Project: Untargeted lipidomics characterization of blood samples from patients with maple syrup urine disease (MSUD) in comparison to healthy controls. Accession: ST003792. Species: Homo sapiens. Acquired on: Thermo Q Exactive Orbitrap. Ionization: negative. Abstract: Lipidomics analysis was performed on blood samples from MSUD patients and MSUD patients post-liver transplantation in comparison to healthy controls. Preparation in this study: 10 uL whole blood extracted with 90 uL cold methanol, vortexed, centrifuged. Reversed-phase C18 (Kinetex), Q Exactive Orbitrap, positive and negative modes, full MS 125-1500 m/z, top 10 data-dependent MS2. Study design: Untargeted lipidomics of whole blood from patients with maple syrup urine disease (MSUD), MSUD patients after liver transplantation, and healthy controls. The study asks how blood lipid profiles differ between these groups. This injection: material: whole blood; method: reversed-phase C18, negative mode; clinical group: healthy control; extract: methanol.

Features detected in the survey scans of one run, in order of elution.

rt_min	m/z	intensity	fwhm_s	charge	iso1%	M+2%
0.20	313.053	4.4e7	4	1	19	13
0.20	329.031	4.4e7	4	1	10	-
0.20	348.001	1.3e7	5	-	-	-
0.20	611.145	1.1e7	4	-	-	-
0.20	347.004	3.4e6	4	-	-	-
0.20	305.069	2.9e6	5	2	20	-
0.20	134.893	2.8e6	4	-	-	-
0.20	338.067	2.3e6	4	-	-	-
0.20	354.062	2.2e6	4	-	-	-
0.20	338.989	1.5e6	7	-	-	-
0.20	633.128	1.4e6	4	-	-	-
0.20	369.983	1.4e6	4	-	-	-
0.20	649.100	1.4e6	5	-	-	-
0.20	136.890	1.1e6	4	-	-	-
0.20	426.023	5.5e5	6	-	-	-
0.22	306.077	4.5e7	4	1	11	-
0.22	215.033	3.8e7	4	-	-	-
0.22	347.040	2.6e7	5	1	11	-
0.22	217.030	1.2e7	4	-	-	-
0.22	167.020	8.1e6	4	-	-	-
0.22	351.011	8.0e6	5	-	-	-
0.22	164.011	7.6e6	5	-	-	-
0.22	335.035	6.0e6	5	-	-	-
0.22	346.056	4.4e6	5	-	-	-
0.22	366.987	3.9e6	5	-	-	-
0.22	145.061	3.9e6	4	-	-	-
0.22	343.995	3.9e6	4	-	-	-
0.22	179.055	3.8e6	7	-	-	-
0.22	267.074	3.7e6	4	-	-	-
0.22	187.006	3.7e6	5	-	-	-
0.22	344.033	3.2e6	4	-	-	-
0.22	128.034	2.0e6	5	-	-	-
0.22	172.991	1.7e6	4	-	-	-
0.22	147.029	1.4e6	4	-	-	-
0.22	369.022	1.2e6	4	-	-	-
0.22	165.040	1.1e6	5	-	-	-
0.22	168.990	1.1e6	5	-	-	-
0.22	272.089	1.0e6	4	-	-	-
0.22	259.023	8.1e5	5	-	-	-
0.22	164.512	6.8e5	5	-	-	-
0.22	368.985	6.8e5	5	-	-	-
0.22	191.055	5.7e5	4	-	-	-
0.22	212.002	5.4e5	4	-	-	-
0.22	131.045	4.7e5	4	-	-	-
0.22	138.055	4.2e5	5	-	-	-
0.22	671.083	3.6e5	4	-	-	-
0.22	149.045	3.4e5	4	-	-	-
0.22	130.061	3.3e5	5	-	-	-
0.24	135.030	3.0e6	5	-	-	-
0.24	180.066	1.2e6	6	-	-	-
0.24	384.997	1.2e6	6	1	12	-
0.24	264.952	1.1e6	7	-	-	-
0.24	154.061	8.6e5	7	-	-	-
0.24	448.989	6.8e5	6	-	-	-
0.24	433.013	6.7e5	5	-	-	-
0.24	203.020	5.6e5	7	-	-	-
0.24	376.946	4.9e5	6	-	-	-
0.24	161.045	4.4e5	7	-	-	-
0.24	286.935	3.7e5	6	-	-	-
0.24	360.972	3.5e5	6	-	-	-
0.26	130.086	3.1e6	5	1	7	-
0.26	171.027	1.9e6	5	-	-	-
0.26	212.090	1.8e6	4	-	-	-
0.26	164.071	1.7e6	5	-	-	-
0.26	132.945	1.4e6	6	-	-	-
0.26	312.927	1.3e6	6	-	-	-
0.26	239.077	1.3e6	5	-	-	-
0.26	394.930	1.1e6	5	-	-	-
0.26	228.064	1.0e6	4	-	-	-
0.26	187.001	9.4e5	5	-	-	-
0.26	296.953	8.6e5	5	-	-	-
0.26	198.074	8.3e5	4	-	-	-
0.26	246.075	6.5e5	5	-	-	-
0.26	170.043	6.1e5	4	-	-	-
0.26	203.082	5.8e5	6	-	-	-
0.26	227.065	5.7e5	4	-	-	-
0.26	214.048	5.5e5	6	-	-	-
0.26	223.082	5.4e5	5	-	-	-
0.26	396.928	5.1e5	5	-	-	-
0.26	212.065	4.8e5	5	-	-	-
0.26	194.946	4.1e5	8	-	-	-
0.26	476.934	4.1e5	6	-	-	-
0.26	464.964	3.9e5	6	-	-	-
0.26	200.054	3.7e5	6	-	-	-
0.26	298.932	3.6e5	6	-	-	-
0.26	396.909	3.0e5	7	-	-	-
0.26	298.950	3.0e5	4	-	-	-
0.26	484.837	3.0e5	5	-	-	-
0.26	584.812	2.8e5	5	-	-	-
0.26	582.815	2.8e5	5	-	-	-
0.26	468.865	2.8e5	5	-	-	-
0.28	141.016	2.6e7	7	1	4	-
0.28	223.020	2.2e6	7	-	-	-
0.28	403.001	1.6e6	6	1	13	-
0.28	410.904	1.4e6	6	-	-	-
0.28	305.024	1.3e6	6	-	-	-
0.28	508.881	9.8e5	7	-	-	-
0.28	328.901	9.4e5	6	-	-	-
0.28	426.878	8.3e5	7	-	-	-
0.28	590.885	8.1e5	6	1	14	-
0.28	492.907	8.0e5	6	-	-	-
0.28	412.902	7.9e5	6	-	-	-
0.28	314.906	7.1e5	6	-	-	-
0.28	510.879	6.5e5	5	-	-	-
0.28	608.857	6.0e5	5	-	-	-
0.28	314.924	5.4e5	6	-	-	-
0.28	428.875	5.1e5	7	-	-	-
0.28	330.880	5.0e5	7	-	-	-
0.28	786.839	4.9e5	5	-	-	-
0.28	412.883	4.4e5	5	-	-	-
0.28	330.898	4.4e5	7	-	-	-
0.28	574.911	4.3e5	6	-	-	-
0.28	387.027	4.3e5	6	-	-	-
0.28	690.861	4.3e5	5	-	-	-
0.28	494.905	4.2e5	6	-	-	-
0.28	230.923	3.4e5	5	-	-	-
0.28	228.039	3.3e5	5	-	-	-
0.28	243.039	2.9e5	6	-	-	-
0.30	156.990	3.0e7	8	1	4	8
0.30	434.948	7.6e6	6	1	12	23
0.30	336.971	6.9e6	7	1	9	14
0.30	352.945	5.9e6	6	1	9	20
0.30	418.975	5.0e6	7	1	10	13
0.30	450.922	5.0e6	6	1	11	30
0.30	532.925	4.4e6	6	1	13	27
0.30	238.994	4.3e6	7	1	7	8
0.30	320.997	4.2e6	7	1	9	6
0.30	516.951	3.5e6	6	1	13	20
0.30	630.903	2.9e6	6	1	14	37
0.30	254.968	2.8e6	6	1	7	12
0.30	614.929	2.6e6	6	1	17	25
0.30	548.899	2.4e6	6	1	15	33
0.30	728.880	1.7e6	6	-	-	-
0.30	712.906	1.5e6	6	-	-	-
0.30	598.955	1.4e6	6	1	14	20
0.30	500.978	1.4e6	6	1	14	16
0.30	646.877	1.4e6	6	1	15	38
0.30	810.883	1.0e6	5	1	21	48
0.30	696.932	9.9e5	5	1	19	36
0.30	392.938	9.3e5	6	-	-	-
0.30	490.915	8.6e5	6	-	-	-
0.30	606.859	8.5e5	6	-	-	-
0.30	826.857	7.7e5	5	-	-	-
0.30	654.864	7.6e5	5	-	-	-
0.30	670.838	7.5e5	4	-	-	-
0.30	794.909	7.0e5	6	-	-	-
0.30	730.879	6.9e5	4	-	-	-
0.30	714.905	6.9e5	5	-	-	-
0.30	688.861	6.5e5	5	-	-	-
0.30	744.854	6.4e5	5	-	-	-
0.30	908.860	6.2e5	4	-	-	-
0.30	524.855	6.0e5	6	-	-	-
0.30	752.841	6.0e5	4	-	-	-
0.30	408.912	5.8e5	6	-	-	-
0.30	474.941	5.7e5	6	-	-	-
0.30	704.836	5.7e5	5	-	-	-
0.30	572.861	5.6e5	5	-	-	-
0.30	556.887	5.2e5	4	-	-	-
0.30	376.964	5.1e5	6	-	-	-
0.30	313.120	4.9e5	5	-	-	-
0.30	768.815	4.8e5	4	-	-	-
0.30	892.886	4.8e5	5	-	-	-
0.30	294.961	4.6e5	6	-	-	-
0.30	850.819	4.5e5	4	-	-	-
0.30	828.855	4.5e5	4	-	-	-
0.30	706.836	4.4e5	5	-	-	-
0.30	572.918	4.4e5	5	-	-	-
0.30	736.867	4.4e5	4	-	-	-
0.30	506.889	4.4e5	5	-	-	-
0.30	622.832	4.4e5	6	-	-	-
0.30	310.935	4.3e5	6	-	-	-
0.30	582.981	4.0e5	6	-	-	-
0.30	588.892	3.9e5	6	-	-	-
0.30	526.853	3.9e5	6	-	-	-
0.30	802.812	3.9e5	5	-	-	-
0.30	638.890	3.7e5	5	-	-	-
0.30	680.958	3.7e5	5	-	-	-
0.30	834.845	3.5e5	4	-	-	-
0.30	770.865	3.3e5	5	-	-	-
0.30	924.834	3.3e5	5	-	-	-
0.30	778.935	3.3e5	5	-	-	-
0.30	796.908	3.3e5	4	-	-	-
0.30	804.812	3.2e5	5	-	-	-
0.30	826.775	3.2e5	4	-	-	-
0.30	842.830	3.1e5	4	-	-	-
0.30	686.812	3.1e5	4	-	-	-
0.30	142.974	3.0e5	8	-	-	-
0.30	672.838	2.9e5	5	-	-	-
0.30	884.816	2.9e5	6	-	-	-
0.30	624.831	2.9e5	5	-	-	-
0.30	910.859	2.9e5	4	-	-	-
0.30	788.838	2.9e5	6	-	-	-
0.30	656.863	2.8e5	4	-	-	-
0.36	145.097	5.6e5	14	-	-	-
0.38	367.159	9.6e5	5	1	23	5
0.49	303.101	5.0e5	4	1	16	7
0.50	159.117	3.2e5	5	1	14	-
0.50	287.127	3.0e5	5	1	17	-
0.51	205.123	1.3e6	5	1	14	-
0.56	448.307	7.7e5	4	1	31	5
